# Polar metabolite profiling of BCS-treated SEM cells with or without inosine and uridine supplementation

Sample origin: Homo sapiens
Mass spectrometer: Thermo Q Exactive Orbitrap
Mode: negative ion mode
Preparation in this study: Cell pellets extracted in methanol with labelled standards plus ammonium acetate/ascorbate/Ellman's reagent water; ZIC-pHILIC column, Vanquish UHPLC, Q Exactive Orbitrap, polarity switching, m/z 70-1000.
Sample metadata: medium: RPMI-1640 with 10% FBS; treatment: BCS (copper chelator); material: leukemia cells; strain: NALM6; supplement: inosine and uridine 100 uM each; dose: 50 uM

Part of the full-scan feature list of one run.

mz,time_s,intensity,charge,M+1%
123.058,943,4.2e4,-,-
468.959,943,3.9e4,-,-
301.020,943,3.3e4,-,-
394.986,945,6.2e4,-,-
390.474,945,4.7e4,-,-
391.982,945,3.6e4,-,-
138.943,945,3.4e4,-,-
314.006,945,3.0e4,-,-
189.041,945,2.9e4,-,-
336.899,946,8.6e4,-,-
196.904,946,4.4e4,-,-
485.134,946,3.5e4,-,-
586.993,946,3.4e4,-,-
337.042,946,2.8e4,-,-
245.972,947,1.9e5,-,-
371.975,947,4.1e4,-,-
607.939,947,3.1e4,-,-
363.977,948,4.7e5,1,16
127.005,948,4.5e5,-,-
482.961,948,3.2e4,-,-
405.031,949,1.4e5,-,-
221.083,949,3.3e4,-,-
176.934,949,3.0e4,-,-
501.216,949,2.9e4,-,-
89.024,951,6.8e5,-,-
356.976,951,3.5e4,-,-
396.969,952,1.4e5,-,-
314.886,952,8.0e4,-,-
193.025,952,3.6e4,-,-
790.941,953,7.1e4,-,-
175.018,953,4.8e4,-,-
78.959,953,4.6e4,-,-
353.975,953,3.6e4,-,-
341.109,953,2.9e4,-,-
174.963,953,2.9e4,-,-
184.980,953,2.6e4,-,-
309.916,954,4.2e4,-,-
238.892,954,2.7e4,-,-
593.977,955,2.9e4,-,-
128.037,957,1.4e6,-,-
129.021,957,1.4e6,-,-
124.989,957,3.7e4,-,-
484.879,957,3.4e4,-,-
138.972,957,3.4e4,-,-
381.988,959,4.8e5,1,18
192.912,959,4.3e4,-,-
135.058,959,3.5e4,-,-
135.047,959,3.0e4,-,-
395.000,960,3.6e4,-,-
150.021,960,3.3e4,-,-
112.014,960,3.0e4,-,-
211.019,960,2.7e4,-,-
134.917,962,3.2e4,-,-
128.037,963,1.3e6,-,-
394.938,963,7.2e4,-,-
326.052,963,5.8e4,-,-
329.925,963,3.3e4,-,-
199.026,963,3.1e4,-,-
492.864,963,3.0e4,-,-
217.977,963,2.7e4,-,-
89.024,965,6.9e5,-,-
229.987,965,3.2e4,-,-
393.999,965,3.0e4,-,-
153.993,965,2.7e4,-,-
533.059,966,8.5e4,-,-
175.018,966,5.2e4,-,-
188.987,966,4.1e4,-,-
206.031,966,3.3e4,-,-
150.003,968,2.8e4,-,-
550.919,969,4.2e4,-,-
89.024,970,7.1e5,-,-
433.932,970,3.5e4,-,-
195.907,971,1.3e5,-,-
431.970,971,1.1e5,1,18
394.987,974,5.7e4,-,-
450.948,974,3.6e4,-,-
112.014,974,3.1e4,-,-
261.966,975,1.2e5,-,-
194.941,975,6.1e4,-,-
396.970,976,1.5e5,-,-
350.861,976,4.8e4,-,-
310.878,976,2.7e4,-,-
129.021,977,1.3e6,-,-
89.024,978,6.8e5,-,-
96.960,978,6.1e5,-,-
314.006,980,3.5e4,-,-
259.977,980,3.0e4,-,-
408.899,980,2.8e4,-,-
369.988,981,2.2e5,1,15
265.148,983,4.6e4,-,-
172.831,983,3.3e4,-,-
394.944,984,5.6e4,-,-
129.021,986,1.3e6,-,-
292.891,986,6.4e4,-,-
499.149,986,4.5e4,-,-
134.962,986,4.1e4,-,-
170.834,987,5.4e4,-,-
229.959,987,4.5e4,-,-
392.863,987,4.1e4,-,-
189.041,987,2.9e4,-,-
